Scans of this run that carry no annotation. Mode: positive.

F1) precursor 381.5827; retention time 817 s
362.330 → 100.00
339.077 → 42.31
352.389 → 36.35
340.187 → 27.51
154.093 → 23.11
254.280 → 11.25
334.383 → 11.07
336.178 → 10.38
361.650 → 9.72
372.272 → 9.08
364.415 → 9.06
363.191 → 8.26
345.239 → 8.25
344.245 → 7.88

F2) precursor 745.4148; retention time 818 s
605.493 → 100.00
566.341 → 74.02
566.805 → 35.86
603.521 → 8.21
565.473 → 6.86
567.338 → 4.19
604.518 → 3.48
567.182 → 3.45
463.291 → 3.28
387.260 → 3.23
743.448 → 3.16

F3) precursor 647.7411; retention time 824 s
441.240 → 100.00
591.310 → 56.64
442.263 → 41.24
385.177 → 36.82
592.327 → 21.80
347.179 → 16.89
329.191 → 12.09
386.208 → 11.61
235.018 → 10.96
291.116 → 10.14
613.273 → 7.31
292.149 → 6.57
443.268 → 4.94
423.167 → 4.92

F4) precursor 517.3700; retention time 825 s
377.250 → 100.00
291.264 → 21.19
378.252 → 17.57
473.258 → 11.77
238.075 → 11.10
499.322 → 6.47
487.304 → 5.98
379.248 → 5.78
498.319 → 5.45
497.353 → 5.40
515.346 → 4.89
232.070 → 4.29
500.338 → 4.20
417.210 → 3.84

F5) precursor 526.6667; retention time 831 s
270.287 → 100.00
271.288 → 19.60
300.297 → 13.34
508.521 → 8.63
282.336 → 7.98
301.237 → 3.75

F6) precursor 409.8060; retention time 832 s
285.141 → 100.00
339.208 → 31.74
283.184 → 25.54
391.269 → 22.55
286.131 → 17.32
267.142 → 11.96
189.054 → 11.49
325.217 → 10.68
257.194 → 10.34
392.234 → 8.80
340.184 → 8.75
284.128 → 8.50
229.144 → 8.11
307.170 → 7.92

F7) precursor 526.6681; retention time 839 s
270.291 → 100.00
271.182 → 20.63
300.294 → 15.53
484.062 → 13.11
508.496 → 9.44
283.248 → 7.99
282.308 → 7.86
327.140 → 6.26
510.381 → 5.42
272.126 → 4.80
485.013 → 4.33
301.281 → 4.01
486.113 → 3.11

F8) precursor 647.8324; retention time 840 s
441.263 → 100.00
591.339 → 46.36
385.207 → 35.28
442.279 → 28.15
592.351 → 21.89
347.166 → 18.98
329.120 → 10.10
386.180 → 8.68
291.091 → 8.42
443.262 → 7.23
235.044 → 7.22
535.288 → 6.09
369.190 → 5.17
273.036 → 4.93

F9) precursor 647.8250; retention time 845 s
441.278 → 100.00
591.317 → 66.06
385.200 → 38.62
442.300 → 31.57
527.399 → 19.53
347.192 → 17.86
592.346 → 14.51
329.172 → 13.40
291.075 → 11.39
235.037 → 10.61
528.363 → 9.89
386.326 → 7.89
535.261 → 7.66
443.317 → 4.10

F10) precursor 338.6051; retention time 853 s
303.290 → 100.00
321.271 → 97.27
304.304 → 23.54
149.097 → 15.48
322.310 → 14.23
163.177 → 11.65
296.238 → 8.97
121.087 → 8.64
240.283 → 8.40
220.236 → 6.09
254.225 → 6.01
191.239 → 5.34
142.143 → 5.23
135.103 → 5.16

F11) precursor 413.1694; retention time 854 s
393.296 → 100.00
380.346 → 49.93
394.289 → 40.70
301.089 → 37.77
381.310 → 26.83
395.211 → 10.45
269.194 → 9.89
411.297 → 9.48
283.123 → 8.96
287.120 → 8.92
335.210 → 8.51
170.987 → 7.79
188.974 → 7.07
312.270 → 6.95

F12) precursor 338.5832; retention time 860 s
321.296 → 100.00
303.312 → 90.48
322.330 → 24.54
304.281 → 21.68
135.131 → 11.84
149.153 → 10.26
177.140 → 8.84
163.134 → 8.53
226.175 → 5.93
221.224 → 5.53
137.116 → 5.48
254.265 → 5.38
191.196 → 5.33
268.271 → 5.00

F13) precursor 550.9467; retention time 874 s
298.336 → 100.00
535.305 → 12.68
531.469 → 11.83
505.271 → 10.55
532.395 → 10.26
534.357 → 9.97
465.190 → 9.57
533.297 → 9.51
504.216 → 8.60
227.211 → 8.57
296.368 → 7.25
271.104 → 6.70
269.132 → 5.86
425.231 → 5.46

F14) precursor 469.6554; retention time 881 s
283.163 → 100.00
270.328 → 93.85
451.226 → 76.22
285.178 → 66.65
453.198 → 62.55
216.943 → 56.98
456.303 → 54.79
252.231 → 53.96
313.116 → 52.05
330.147 → 46.48
329.183 → 42.94
452.255 → 41.02
283.991 → 40.23
450.288 → 37.38

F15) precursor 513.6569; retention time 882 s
327.155 → 100.00
495.343 → 75.25
377.839 → 64.73
473.556 → 51.60
414.296 → 40.60
494.116 → 40.60
235.084 → 39.91
497.373 → 35.90
249.021 → 35.03
284.287 → 34.78
238.084 → 33.94
496.490 → 32.98
283.266 → 32.06
474.210 → 27.88

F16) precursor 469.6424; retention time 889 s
426.345 → 100.00
452.390 → 57.57
283.186 → 54.49
425.376 → 32.50
451.196 → 31.79
188.132 → 27.69
453.360 → 25.73
381.253 → 25.63
427.274 → 25.02
189.118 → 23.34
450.489 → 22.62
230.250 → 22.03
427.475 → 20.92
235.163 → 19.96

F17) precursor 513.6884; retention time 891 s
471.249 → 100.00
283.263 → 39.48
472.263 → 38.11
256.283 → 35.18
497.304 → 32.96
469.276 → 25.20
495.357 → 22.78
284.263 → 21.24
473.272 → 21.07
327.182 → 20.67
496.235 → 19.64
494.379 → 18.12
249.135 → 17.50
228.220 → 12.60

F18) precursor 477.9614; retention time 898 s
458.411 → 100.00
460.424 → 37.89
459.407 → 32.25
250.145 → 26.83
232.162 → 21.75
233.170 → 15.21
461.359 → 14.83
440.436 → 13.55
252.169 → 6.49
360.324 → 5.94
348.328 → 5.26
441.433 → 5.13
234.086 → 4.24
214.192 → 3.91

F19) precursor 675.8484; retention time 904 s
541.297 → 100.00
389.137 → 78.51
419.138 → 75.55
542.301 → 42.21
658.362 → 23.91
657.267 → 21.05
549.155 → 15.47
640.928 → 11.50
391.109 → 9.75
390.072 → 9.61
285.105 → 9.51
563.209 → 9.37
437.142 → 8.91
544.366 → 8.41

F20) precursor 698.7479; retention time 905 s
501.305 → 100.00
519.281 → 63.53
385.282 → 42.38
502.303 → 39.40
653.312 → 35.11
654.351 → 25.66
520.315 → 15.42
386.261 → 10.98
521.318 → 9.60
533.196 → 8.15
515.199 → 6.35
652.827 → 6.18
520.104 → 5.88
517.157 → 5.33

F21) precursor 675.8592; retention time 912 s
673.413 → 100.00
541.264 → 57.86
419.144 → 47.97
389.207 → 41.84
542.323 → 31.36
673.038 → 25.65
563.279 → 20.35
657.258 → 19.99
339.248 → 16.49
658.403 → 16.21
336.149 → 15.49
393.138 → 10.78
564.216 → 10.69
628.434 → 10.36

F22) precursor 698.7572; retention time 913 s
653.355 → 100.00
654.328 → 34.72
501.331 → 28.74
519.335 → 21.70
385.285 → 13.88
502.352 → 10.08
520.310 → 6.20
635.330 → 5.75
653.894 → 5.12
655.353 → 4.56
652.801 → 4.22
533.251 → 3.70
515.323 → 3.49
517.345 → 3.02

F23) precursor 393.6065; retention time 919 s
268.143 → 100.00
269.146 → 33.23
267.122 → 23.72
335.244 → 9.05
199.105 → 9.00
375.300 → 6.92
251.156 → 6.18
309.180 → 5.85
211.083 → 5.13
270.141 → 5.07
253.142 → 4.20
336.181 → 4.10
241.146 → 3.73
283.203 → 3.47

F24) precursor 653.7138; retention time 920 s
635.287 → 100.00
533.281 → 87.84
517.198 → 75.68
515.109 → 53.56
636.263 → 51.51
534.200 → 44.51
515.320 → 31.18
372.116 → 29.15
635.009 → 26.90
259.175 → 26.37
279.045 → 25.59
597.371 → 23.19
229.225 → 23.16
637.396 → 21.70

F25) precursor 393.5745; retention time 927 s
268.152 → 100.00
269.158 → 42.58
267.143 → 22.92
335.214 → 19.06
211.155 → 11.25
336.227 → 7.79
199.085 → 7.07
270.138 → 6.58
375.239 → 6.46
213.137 → 6.14
309.269 → 5.69
251.161 → 5.38
227.104 → 4.93
291.206 → 4.16

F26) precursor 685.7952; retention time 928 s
641.267 → 100.00
666.956 → 47.58
429.171 → 45.02
457.217 → 31.81
617.740 → 31.81
683.258 → 26.05
486.930 → 24.52
587.491 → 24.49
460.180 → 21.97
640.086 → 19.43
463.210 → 18.92
513.275 → 18.23
651.272 → 15.49
654.244 → 15.06

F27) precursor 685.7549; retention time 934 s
683.344 → 100.00
640.272 → 71.48
429.124 → 42.70
617.462 → 40.22
515.254 → 40.00
668.454 → 38.50
640.433 → 36.74
610.319 → 34.15
430.081 → 31.34
665.280 → 31.25
439.960 → 30.36
682.474 → 29.28
682.111 → 28.11
603.353 → 23.96

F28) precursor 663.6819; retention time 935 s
607.326 → 100.00
551.278 → 55.76
608.291 → 39.06
552.245 → 20.18
495.247 → 13.12
553.258 → 5.21
609.344 → 5.08
496.240 → 4.78

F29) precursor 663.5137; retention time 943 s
607.328 → 100.00
551.256 → 65.58
608.287 → 43.07
552.258 → 23.36
495.260 → 16.13
496.251 → 6.06
661.374 → 4.81
609.349 → 3.94
336.239 → 3.89

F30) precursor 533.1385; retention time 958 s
531.310 → 100.00
253.108 → 29.35
349.153 → 7.28
487.198 → 6.44
516.424 → 5.72
514.337 → 5.31
515.316 → 3.07
471.315 → 3.06

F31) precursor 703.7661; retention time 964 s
569.372 → 100.00
419.191 → 98.64
389.062 → 84.35
570.416 → 35.53
685.395 → 27.64
686.395 → 21.76
657.087 → 12.90
599.383 → 10.41
420.138 → 10.13
687.537 → 9.04
681.678 → 8.41
698.805 → 8.01
414.178 → 8.00
253.053 → 7.52

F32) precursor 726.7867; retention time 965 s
529.349 → 100.00
547.320 → 62.21
413.334 → 46.73
681.356 → 35.52
530.326 → 32.30
548.387 → 25.76
682.413 → 14.94
414.358 → 11.07
545.291 → 5.83
561.117 → 5.73
546.836 → 5.34
682.031 → 5.29
680.690 → 5.10
531.398 → 4.74

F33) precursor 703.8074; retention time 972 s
569.299 → 100.00
389.148 → 46.24
702.146 → 28.95
662.054 → 27.74
686.467 → 26.38
419.107 → 22.36
685.388 → 21.01
420.126 → 20.96
570.329 → 20.46
585.453 → 17.90
354.142 → 17.44
503.294 → 17.06
686.151 → 15.70
617.501 → 13.41

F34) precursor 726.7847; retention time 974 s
529.306 → 100.00
681.356 → 82.42
413.330 → 71.68
547.306 → 57.91
682.395 → 36.16
547.032 → 33.91
530.319 → 31.52
414.270 → 28.32
548.331 → 27.91
545.307 → 17.04
401.235 → 16.47
680.775 → 14.10
561.233 → 13.56
682.122 → 12.14

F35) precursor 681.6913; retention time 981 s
561.262 → 100.00
663.374 → 53.52
543.331 → 49.44
545.290 → 38.11
251.101 → 18.76
664.414 → 17.54
546.379 → 15.69
562.234 → 14.61
663.031 → 9.74
544.305 → 9.28
259.080 → 8.45
678.413 → 7.73
279.085 → 7.54
243.047 → 7.10

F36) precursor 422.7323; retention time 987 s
336.270 → 100.00
134.132 → 66.11
337.277 → 58.94
296.219 → 17.20
322.244 → 16.99
148.123 → 16.13
338.257 → 10.10
350.279 → 8.47
195.116 → 8.39
135.149 → 6.06
323.268 → 6.01
351.347 → 4.36
170.070 → 3.48

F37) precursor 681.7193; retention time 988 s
561.297 → 100.00
545.313 → 77.64
543.288 → 71.09
663.404 → 60.11
664.364 → 37.74
562.321 → 23.13
679.497 → 22.75
597.295 → 19.84
259.090 → 16.54
251.143 → 16.49
562.048 → 14.39
255.058 → 14.34
362.054 → 13.70
277.083 → 13.66

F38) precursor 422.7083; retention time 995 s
336.262 → 100.00
337.253 → 41.80
134.135 → 24.50
148.151 → 13.42
350.249 → 11.16
322.263 → 7.73
351.283 → 7.68
338.330 → 6.70
296.253 → 5.93

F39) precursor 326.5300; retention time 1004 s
186.237 → 100.00
187.211 → 8.65
184.202 → 5.02

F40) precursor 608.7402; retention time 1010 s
495.116 → 100.00
325.365 → 92.82
606.339 → 88.92
268.928 → 78.96
546.459 → 70.80
313.283 → 68.51
339.118 → 66.50
206.084 → 59.42
458.993 → 57.96
545.428 → 50.34
414.874 → 49.83
562.335 → 46.92
476.309 → 45.51
605.366 → 44.41

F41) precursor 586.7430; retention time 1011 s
530.329 → 100.00
474.329 → 55.42
531.306 → 39.01
475.337 → 19.54
532.346 → 7.32
476.300 → 5.22

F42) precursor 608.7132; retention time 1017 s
354.958 → 100.00
547.406 → 62.30
338.241 → 44.75
591.485 → 42.90
313.221 → 40.33
355.124 → 36.45
467.365 → 32.52
543.461 → 32.01
324.055 → 30.66
551.328 → 29.35
491.272 → 28.83
447.365 → 28.10
330.147 → 26.25
327.185 → 26.15

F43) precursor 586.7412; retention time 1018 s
530.293 → 100.00
474.326 → 57.52
531.301 → 40.33
475.293 → 15.39
532.289 → 5.55

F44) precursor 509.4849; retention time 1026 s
253.138 → 100.00
283.150 → 13.81
254.177 → 11.66
195.071 → 7.75
251.144 → 6.62
463.225 → 5.94
367.168 → 3.29
507.403 → 3.02

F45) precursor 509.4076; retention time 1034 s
283.147 → 100.00
253.130 → 66.36
465.389 → 22.19
463.170 → 17.37
271.152 → 17.32
490.267 → 15.76
491.281 → 13.82
327.079 → 11.03
254.177 → 9.61
490.502 → 9.19
491.502 → 8.90
464.310 → 8.29
502.336 → 8.18
251.172 → 7.08

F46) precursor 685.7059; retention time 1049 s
429.008 → 100.00
430.056 → 34.03
683.304 → 23.50
431.020 → 20.73
354.990 → 20.68
513.452 → 8.94
640.236 → 7.92
666.542 → 7.63
367.142 → 6.88
598.241 → 5.94
683.713 → 5.85
543.774 → 5.65
653.723 → 5.51
356.018 → 5.22

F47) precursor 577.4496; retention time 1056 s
575.306 → 100.00
239.188 → 29.37
265.278 → 27.25
531.275 → 27.15
533.316 → 14.65
247.182 → 14.22
321.242 → 13.43
554.519 → 12.71
573.396 → 11.30
263.234 → 10.50
473.078 → 10.20
339.250 → 9.37
503.474 → 8.87
553.523 → 8.83

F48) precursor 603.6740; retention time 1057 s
265.203 → 100.00
577.330 → 25.46
321.202 → 24.91
581.427 → 19.62
563.058 → 18.24
511.465 → 17.35
247.181 → 16.78
580.918 → 14.98
339.360 → 14.71
541.879 → 14.62
256.147 → 14.37
582.019 → 13.42
562.628 → 12.92
561.045 → 12.77

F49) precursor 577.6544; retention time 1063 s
265.210 → 100.00
575.330 → 45.24
247.138 → 31.91
239.189 → 23.79
238.964 → 20.72
532.221 → 17.44
326.212 → 16.85
559.374 → 15.86
556.618 → 15.72
561.686 → 15.28
441.245 → 15.25
313.246 → 15.14
560.865 → 14.99
504.766 → 14.92

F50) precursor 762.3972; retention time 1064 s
577.490 → 100.00
578.429 → 38.33
575.604 → 22.50
576.621 → 8.86

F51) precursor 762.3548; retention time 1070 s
577.540 → 100.00
578.439 → 32.84
575.608 → 22.01
576.565 → 8.95

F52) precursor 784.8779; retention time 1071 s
599.522 → 100.00
600.491 → 42.97
577.478 → 17.26
697.440 → 11.79
600.729 → 9.22
597.513 → 7.51
762.941 → 7.35
617.363 → 7.22
760.617 → 7.11
766.264 → 6.63
502.272 → 5.72
605.540 → 5.53
772.866 → 5.33
720.163 → 5.29

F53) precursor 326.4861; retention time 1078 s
186.175 → 100.00
187.199 → 15.05
302.826 → 8.00
311.780 → 6.87
244.954 → 6.49
308.903 → 6.08
307.107 → 4.87
241.197 → 4.59
184.194 → 4.31
299.334 → 4.16
242.116 → 3.91
307.853 → 3.44

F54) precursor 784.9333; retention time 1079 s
599.407 → 100.00
600.374 → 21.45
744.239 → 15.12
600.578 → 12.29
652.619 → 10.73
522.357 → 10.21
686.548 → 8.01
751.678 → 7.87
764.304 → 7.23
736.330 → 6.86
697.436 → 6.54
683.793 → 6.48
725.984 → 6.20
767.591 → 6.06

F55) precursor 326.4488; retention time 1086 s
308.095 → 100.00
302.866 → 68.31
312.992 → 55.62
282.272 → 28.17
303.819 → 27.29
283.306 → 25.71
310.215 → 25.20
241.231 → 24.63
304.813 → 23.52
285.891 → 23.35
278.959 → 22.00
309.957 → 21.92
227.181 → 21.79
324.694 → 19.21

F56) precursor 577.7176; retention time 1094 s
265.213 → 100.00
479.187 → 39.53
500.443 → 32.93
504.762 → 32.64
239.220 → 32.62
501.694 → 30.88
490.081 → 29.74
566.570 → 29.37
559.417 → 29.15
563.742 → 27.95
537.993 → 27.56
531.732 → 27.49
550.899 → 27.08
472.313 → 25.39

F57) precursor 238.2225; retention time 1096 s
206.029 → 100.00
218.959 → 14.49
207.069 → 12.47
235.874 → 6.46
192.015 → 5.85
216.950 → 4.94
217.978 → 3.54
158.928 → 3.37
118.143 → 3.14

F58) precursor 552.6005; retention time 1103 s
361.882 → 100.00
362.887 → 19.04
455.213 → 17.63
493.283 → 15.30
492.187 → 14.95
523.580 → 14.75
471.702 → 14.23
359.898 → 12.87
493.907 → 12.46
491.404 → 12.18
490.931 → 10.75
495.005 → 10.51
492.824 → 9.22
490.436 → 8.96

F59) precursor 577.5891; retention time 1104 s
531.749 → 100.00
529.790 → 45.83
479.065 → 39.65
553.520 → 35.86
570.667 → 35.03
266.259 → 32.57
559.147 → 32.45
537.210 → 32.42
265.292 → 31.69
532.776 → 31.52
486.786 → 30.91
500.338 → 30.00
553.901 → 29.69
546.148 → 29.30

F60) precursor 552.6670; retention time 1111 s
361.884 → 100.00
492.743 → 18.43
362.910 → 12.94
523.384 → 11.22
523.679 → 10.36
455.254 → 9.94
359.934 → 9.92
491.111 → 8.28
495.198 → 7.55
492.202 → 7.33
471.662 → 7.30
490.568 → 7.01
493.508 → 6.93
490.173 → 6.82

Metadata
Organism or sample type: Fungi
Acquired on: amaZon X
Study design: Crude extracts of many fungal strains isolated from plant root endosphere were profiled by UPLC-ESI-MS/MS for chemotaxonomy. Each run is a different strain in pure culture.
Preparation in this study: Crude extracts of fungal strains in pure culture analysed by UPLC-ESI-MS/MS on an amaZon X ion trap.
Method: UPLC-ESI-MS/MS, amaZon X
Setting: root endosphere isolate
Material: crude extract of pure fungal culture
Study: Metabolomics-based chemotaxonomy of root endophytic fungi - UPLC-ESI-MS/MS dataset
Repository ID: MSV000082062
